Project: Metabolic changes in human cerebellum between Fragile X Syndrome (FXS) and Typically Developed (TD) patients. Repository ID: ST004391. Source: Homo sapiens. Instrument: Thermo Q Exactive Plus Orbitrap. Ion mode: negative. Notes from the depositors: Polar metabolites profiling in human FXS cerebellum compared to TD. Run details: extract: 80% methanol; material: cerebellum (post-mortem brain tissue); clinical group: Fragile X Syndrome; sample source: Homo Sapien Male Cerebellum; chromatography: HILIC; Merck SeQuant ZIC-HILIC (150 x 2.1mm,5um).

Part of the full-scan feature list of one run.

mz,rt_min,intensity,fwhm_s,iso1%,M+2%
186.114,4.63,2.6e4,7,-,-
219.991,4.63,2.1e4,9,-,-
194.876,4.63,1.9e4,12,-,-
167.931,4.65,3.8e4,12,-,-
84.950,4.65,3.6e4,10,-,-
152.045,4.65,2.0e4,6,-,-
126.055,4.65,2.0e4,7,-,-
120.056,4.68,1.6e5,26,-,-
131.035,4.68,1.5e5,10,-,-
82.953,4.68,9.4e4,10,-,-
175.062,4.68,9.2e4,10,-,-
198.078,4.68,8.2e4,12,-,-
144.056,4.68,7.0e4,10,-,-
213.089,4.68,5.6e4,16,-,-
216.088,4.68,5.6e4,10,-,-
146.035,4.68,5.3e4,18,-,-
225.089,4.68,5.0e4,3,-,-
210.078,4.68,4.7e4,6,-,-
200.093,4.68,4.7e4,9,-,-
202.073,4.68,4.5e4,20,-,-
201.077,4.68,4.4e4,10,-,-
161.082,4.68,4.4e4,9,-,-
212.094,4.68,4.3e4,15,-,-
158.046,4.68,4.0e4,10,-,-
135.055,4.68,4.0e4,20,-,-
211.976,4.68,3.6e4,9,-,-
188.056,4.68,3.4e4,13,-,-
183.067,4.68,3.4e4,10,-,-
164.082,4.68,3.3e4,6,-,-
151.050,4.68,3.2e4,20,-,-
214.072,4.68,3.1e4,20,-,-
196.062,4.68,3.0e4,4,-,-
138.030,4.68,3.0e4,7,-,-
239.105,4.68,2.7e4,4,-,-
174.066,4.68,2.5e4,20,-,-
191.093,4.68,2.2e4,12,-,-
191.057,4.68,2.1e4,15,-,-
252.100,4.68,2.1e4,4,-,-
111.044,4.68,2.0e4,12,-,-
211.073,4.68,1.9e4,7,-,-
